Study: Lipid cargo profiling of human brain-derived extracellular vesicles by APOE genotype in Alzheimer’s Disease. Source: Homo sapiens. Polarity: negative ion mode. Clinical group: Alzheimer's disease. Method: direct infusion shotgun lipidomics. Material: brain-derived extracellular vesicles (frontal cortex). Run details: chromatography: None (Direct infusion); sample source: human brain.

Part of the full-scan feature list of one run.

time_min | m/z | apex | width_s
3.08 | 875.932 | 6.5e4 | 11
3.08 | 836.398 | 5.3e4 | 11
3.08 | 868.953 | 5.3e4 | 12
3.09 | 775.938 | 7.4e4 | 33
3.09 | 902.546 | 5.5e4 | 18
3.11 | 794.570 | 6.6e4 | 3
3.11 | 788.584 | 6.1e4 | 8
3.11 | 654.306 | 6.0e4 | 18
3.11 | 770.955 | 5.8e4 | 16
3.11 | 886.512 | 5.5e4 | 14
3.12 | 836.946 | 6.2e4 | 9
3.12 | 759.943 | 5.4e4 | 5
3.13 | 844.611 | 1.1e5 | 14
3.13 | 749.533 | 9.6e4 | 61
3.13 | 892.933 | 8.0e4 | 34
3.13 | 873.681 | 7.6e4 | 19
3.13 | 830.520 | 6.8e4 | 49
3.13 | 852.507 | 6.3e4 | 35
3.13 | 654.561 | 6.2e4 | 6
3.13 | 875.614 | 6.1e4 | 49
3.13 | 763.571 | 5.6e4 | 3
3.13 | 668.577 | 5.4e4 | 18
3.13 | 950.535 | 5.1e4 | 7
3.14 | 685.593 | 1.5e5 | 11
3.14 | 888.568 | 1.5e5 | 22
3.14 | 736.991 | 1.0e5 | 8
3.14 | 776.559 | 9.7e4 | 40
3.14 | 760.553 | 9.3e4 | 10
3.14 | 709.373 | 8.9e4 | 38
3.14 | 627.477 | 8.7e4 | 6
3.14 | 653.494 | 7.7e4 | 23
3.14 | 797.535 | 7.6e4 | 21
3.14 | 626.530 | 6.9e4 | 15
3.14 | 807.553 | 6.9e4 | 13
3.14 | 965.563 | 6.8e4 | 46
3.14 | 697.612 | 6.6e4 | 12
3.14 | 943.805 | 6.6e4 | 5
3.14 | 838.526 | 6.1e4 | 10
3.14 | 828.506 | 6.1e4 | 6
3.14 | 637.357 | 6.0e4 | 19
3.14 | 894.548 | 5.9e4 | 8
3.14 | 807.504 | 5.9e4 | 23
3.14 | 709.443 | 5.5e4 | 16
3.15 | 826.562 | 1.0e5 | 9
3.15 | 756.557 | 7.7e4 | 7
3.15 | 848.655 | 7.3e4 | 19
3.15 | 631.510 | 7.1e4 | 25
3.15 | 727.530 | 7.0e4 | 30
3.15 | 805.524 | 6.9e4 | 10
3.15 | 659.521 | 6.9e4 | 6
3.15 | 827.306 | 6.9e4 | 4
3.15 | 727.494 | 6.8e4 | 5
3.15 | 797.568 | 6.8e4 | 13
3.15 | 648.353 | 6.4e4 | 11
3.15 | 960.939 | 6.0e4 | 29
3.15 | 806.573 | 5.5e4 | 14
3.15 | 643.556 | 5.5e4 | 6
3.15 | 881.503 | 5.4e4 | 14
3.16 | 778.519 | 8.3e4 | 9
3.16 | 781.523 | 7.4e4 | 19
3.16 | 772.518 | 7.2e4 | 43
3.16 | 850.638 | 6.8e4 | 4
3.16 | 896.568 | 6.7e4 | 12
3.16 | 860.533 | 6.5e4 | 37
3.16 | 631.546 | 6.3e4 | 14
3.16 | 870.625 | 6.0e4 | 28
3.16 | 745.524 | 5.7e4 | 12
3.16 | 670.302 | 5.3e4 | 5
3.17 | 874.584 | 6.0e4 | 3
3.17 | 620.358 | 5.9e4 | 17
3.17 | 720.862 | 5.4e4 | 9
3.17 | 742.335 | 5.3e4 | 10
3.17 | 863.641 | 7.8e4 | 7
3.17 | 947.516 | 5.8e4 | 8
3.18 | 678.400 | 5.8e4 | 17
3.20 | 919.677 | 7.3e4 | 13
3.20 | 845.569 | 6.7e4 | 17
3.20 | 599.322 | 6.4e4 | 28
3.20 | 899.513 | 5.6e4 | 10
3.20 | 851.530 | 5.4e4 | 3
3.20 | 636.389 | 5.3e4 | 5
3.21 | 699.982 | 6.5e4 | 15
3.22 | 742.500 | 5.7e4 | 7
3.22 | 744.484 | 5.6e4 | 11
3.22 | 745.524 | 5.2e4 | 12
3.23 | 692.380 | 6.5e4 | 13
3.23 | 804.957 | 5.7e4 | 18
3.23 | 604.518 | 5.4e4 | 10
3.24 | 610.283 | 7.9e4 | 43
3.24 | 863.641 | 7.2e4 | 6
3.24 | 939.839 | 6.8e4 | 45
3.24 | 681.526 | 6.1e4 | 14
3.24 | 591.404 | 5.6e4 | 8
3.24 | 694.360 | 5.5e4 | 16
3.24 | 805.524 | 5.1e4 | 13
3.26 | 559.288 | 5.4e4 | 21
3.27 | 723.983 | 9.7e4 | 47
3.28 | 638.369 | 6.0e4 | 10
3.31 | 832.516 | 5.9e4 | 8
3.33 | 874.585 | 5.1e4 | 6
3.34 | 594.380 | 6.9e4 | 24
3.34 | 662.369 | 5.2e4 | 8
3.38 | 826.561 | 7.7e4 | 15
3.38 | 896.495 | 5.8e4 | 4
3.38 | 872.568 | 5.3e4 | 10
3.40 | 603.477 | 5.9e4 | 9
3.40 | 759.943 | 5.7e4 | 4
3.40 | 988.848 | 5.5e4 | 13
3.40 | 851.529 | 5.3e4 | 8
3.40 | 588.332 | 5.2e4 | 4
3.41 | 808.529 | 8.2e4 | 11
3.41 | 752.562 | 6.4e4 | 13
3.41 | 676.950 | 5.7e4 | 12
3.42 | 606.380 | 6.2e4 | 9
3.42 | 860.596 | 5.7e4 | 4
3.43 | 581.277 | 8.2e4 | 18
3.43 | 830.520 | 6.4e4 | 31
3.43 | 902.547 | 5.9e4 | 7
3.43 | 806.573 | 5.1e4 | 5
3.44 | 947.516 | 6.1e4 | 10
3.44 | 678.436 | 6.0e4 | 21
3.45 | 678.364 | 6.0e4 | 21
3.45 | 872.533 | 6.7e4 | 20
3.45 | 781.523 | 6.0e4 | 10
3.45 | 776.945 | 5.4e4 | 19
3.48 | 830.557 | 6.1e4 | 5
3.49 | 888.568 | 1.5e5 | 20
3.49 | 826.562 | 1.0e5 | 11
3.49 | 745.560 | 7.6e4 | 20
3.49 | 652.385 | 6.8e4 | 14
3.49 | 872.568 | 6.8e4 | 14
3.49 | 861.664 | 6.6e4 | 7
3.49 | 638.369 | 6.4e4 | 16
3.49 | 626.530 | 6.0e4 | 13
3.49 | 788.584 | 5.6e4 | 15
3.49 | 678.400 | 5.6e4 | 10
3.49 | 847.666 | 5.2e4 | 5
3.50 | 776.559 | 1.0e5 | 12
3.50 | 859.535 | 9.9e4 | 21
3.50 | 631.546 | 9.6e4 | 14
3.50 | 764.561 | 8.4e4 | 24
3.50 | 585.436 | 8.3e4 | 57
3.50 | 697.612 | 7.9e4 | 13
3.50 | 901.630 | 7.6e4 | 29
3.50 | 856.500 | 7.6e4 | 29
3.50 | 797.568 | 7.2e4 | 5
3.50 | 740.013 | 7.0e4 | 14
3.50 | 739.535 | 6.9e4 | 12
3.50 | 778.519 | 6.8e4 | 32
3.50 | 654.561 | 6.4e4 | 24
3.50 | 875.614 | 6.3e4 | 10
3.50 | 842.553 | 6.3e4 | 3
3.50 | 762.508 | 5.9e4 | 7
3.50 | 603.478 | 5.8e4 | 8
3.50 | 657.581 | 5.7e4 | 5
3.50 | 832.646 | 5.3e4 | 6
3.50 | 668.577 | 5.3e4 | 7
3.50 | 965.563 | 5.2e4 | 8
3.51 | 810.568 | 1.5e5 | 35
3.51 | 583.289 | 7.8e4 | 32
3.51 | 865.505 | 7.2e4 | 21
3.51 | 604.517 | 7.2e4 | 7
3.51 | 919.678 | 6.5e4 | 17
3.51 | 756.557 | 6.4e4 | 13
3.51 | 626.953 | 6.3e4 | 15
3.51 | 827.524 | 5.7e4 | 6
3.51 | 848.656 | 5.4e4 | 8
3.51 | 860.596 | 5.3e4 | 8
3.51 | 788.509 | 5.2e4 | 4
3.52 | 676.385 | 6.4e4 | 8
3.52 | 677.493 | 5.4e4 | 9
3.52 | 850.638 | 7.9e4 | 21
3.52 | 808.934 | 7.7e4 | 5
3.52 | 957.792 | 7.0e4 | 5
3.52 | 909.646 | 6.6e4 | 5
3.52 | 859.523 | 6.4e4 | 3
3.52 | 908.927 | 6.4e4 | 8
3.52 | 694.360 | 6.3e4 | 21
3.53 | 648.354 | 6.8e4 | 21
3.54 | 654.306 | 5.4e4 | 12
3.55 | 867.524 | 5.4e4 | 17
3.56 | 807.504 | 5.6e4 | 8
3.57 | 662.369 | 5.7e4 | 14
3.57 | 896.495 | 5.3e4 | 12
3.58 | 904.951 | 6.9e4 | 31
3.58 | 896.568 | 6.0e4 | 18
3.58 | 699.292 | 5.7e4 | 4
3.58 | 681.526 | 5.4e4 | 6
3.58 | 939.838 | 5.3e4 | 6
3.58 | 875.660 | 8.4e4 | 30
3.58 | 585.436 | 6.9e4 | 7
3.58 | 682.396 | 6.6e4 | 28
3.58 | 805.544 | 6.3e4 | 6
3.58 | 740.013 | 6.0e4 | 9
3.58 | 889.583 | 5.3e4 | 10
3.59 | 858.626 | 7.4e4 | 4
3.59 | 847.665 | 6.2e4 | 4
3.59 | 881.503 | 6.1e4 | 30
3.59 | 860.536 | 5.9e4 | 5
3.59 | 780.535 | 5.4e4 | 5
3.63 | 797.535 | 6.4e4 | 13
3.63 | 914.542 | 5.3e4 | 15
3.64 | 720.862 | 6.7e4 | 24
3.64 | 808.529 | 6.7e4 | 4
3.65 | 988.847 | 7.3e4 | 14
3.65 | 696.375 | 6.1e4 | 16
3.65 | 660.556 | 5.9e4 | 5
3.65 | 709.442 | 5.8e4 | 7
3.66 | 599.321 | 6.5e4 | 7
3.67 | 727.494 | 6.3e4 | 13
3.67 | 886.512 | 5.8e4 | 6
3.67 | 594.380 | 5.7e4 | 5
3.67 | 961.484 | 5.3e4 | 6
3.67 | 762.508 | 5.2e4 | 8
3.67 | 950.535 | 5.2e4 | 16
3.68 | 727.530 | 5.7e4 | 6
3.68 | 794.570 | 5.4e4 | 5
3.69 | 804.957 | 5.3e4 | 9
3.70 | 827.306 | 6.4e4 | 4
3.70 | 608.358 | 6.1e4 | 6
3.70 | 903.609 | 5.9e4 | 13
3.73 | 772.524 | 6.4e4 | 5
3.73 | 965.563 | 6.3e4 | 16
3.73 | 936.845 | 5.7e4 | 5
3.74 | 805.544 | 5.2e4 | 6
3.75 | 697.612 | 7.2e4 | 6
3.75 | 780.535 | 6.4e4 | 7
3.76 | 835.628 | 9.3e4 | 35
3.76 | 845.569 | 7.1e4 | 30
3.77 | 848.656 | 7.8e4 | 13
3.77 | 851.529 | 6.6e4 | 9
3.77 | 914.543 | 6.6e4 | 4
3.77 | 717.528 | 6.5e4 | 14
3.77 | 801.515 | 5.6e4 | 2
3.77 | 752.502 | 5.6e4 | 7
3.78 | 858.626 | 6.3e4 | 7
3.78 | 861.664 | 5.8e4 | 9
3.79 | 772.516 | 6.8e4 | 4
3.79 | 899.513 | 5.9e4 | 15
3.79 | 765.529 | 5.7e4 | 3
3.79 | 805.505 | 9.3e4 | 30
3.79 | 727.494 | 7.8e4 | 7
3.79 | 585.436 | 6.8e4 | 12
3.79 | 872.568 | 6.7e4 | 6
3.79 | 919.677 | 6.2e4 | 5
3.79 | 668.577 | 6.1e4 | 15
3.79 | 637.357 | 5.7e4 | 6
3.80 | 584.953 | 8.3e4 | 5
3.80 | 854.522 | 7.8e4 | 104
3.80 | 631.510 | 7.7e4 | 3
3.80 | 872.532 | 5.8e4 | 20
3.80 | 732.411 | 5.8e4 | 7
3.80 | 606.379 | 5.6e4 | 3
3.81 | 736.990 | 7.4e4 | 13
3.81 | 799.535 | 6.8e4 | 7
3.81 | 610.283 | 6.6e4 | 5
3.81 | 874.584 | 6.4e4 | 7
3.81 | 939.839 | 5.5e4 | 8
3.82 | 902.546 | 7.5e4 | 25
3.82 | 794.570 | 6.3e4 | 4
3.82 | 881.503 | 5.7e4 | 3
3.83 | 659.521 | 7.1e4 | 34
3.83 | 692.380 | 6.0e4 | 5
3.83 | 674.369 | 5.3e4 | 3
3.83 | 620.358 | 5.3e4 | 9
3.84 | 791.543 | 1.3e5 | 11
3.84 | 764.560 | 8.7e4 | 3
3.84 | 806.573 | 8.4e4 | 11
3.84 | 850.640 | 7.9e4 | 5
3.84 | 805.524 | 7.7e4 | 13
3.84 | 654.950 | 6.3e4 | 5
3.84 | 947.468 | 5.9e4 | 4
3.84 | 752.562 | 5.4e4 | 14
3.85 | 717.943 | 7.5e4 | 4
3.85 | 745.561 | 6.2e4 | 7
3.86 | 830.557 | 5.8e4 | 8
3.86 | 697.612 | 5.3e4 | 3
3.86 | 575.949 | 9.0e4 | 12
3.86 | 617.949 | 7.2e4 | 6
3.86 | 787.857 | 5.5e4 | 5
3.87 | 699.982 | 7.5e4 | 9
3.87 | 606.379 | 6.2e4 | 6
3.90 | 867.523 | 7.2e4 | 9
3.90 | 806.573 | 7.0e4 | 3
3.90 | 976.933 | 6.5e4 | 9
3.92 | 626.530 | 7.6e4 | 17
3.92 | 696.375 | 6.6e4 | 5
3.92 | 813.586 | 6.5e4 | 13
3.93 | 694.959 | 7.3e4 | 9
3.93 | 754.943 | 5.5e4 | 6
3.93 | 657.581 | 8.4e4 | 6
3.93 | 744.956 | 7.4e4 | 5
3.93 | 899.513 | 6.6e4 | 4
3.93 | 936.845 | 5.9e4 | 9
3.94 | 565.335 | 5.9e4 | 8
3.95 | 727.494 | 6.2e4 | 3
3.95 | 618.343 | 5.5e4 | 5
3.95 | 779.545 | 5.4e4 | 26
3.96 | 826.562 | 1.3e5 | 15
3.97 | 648.353 | 6.4e4 | 4
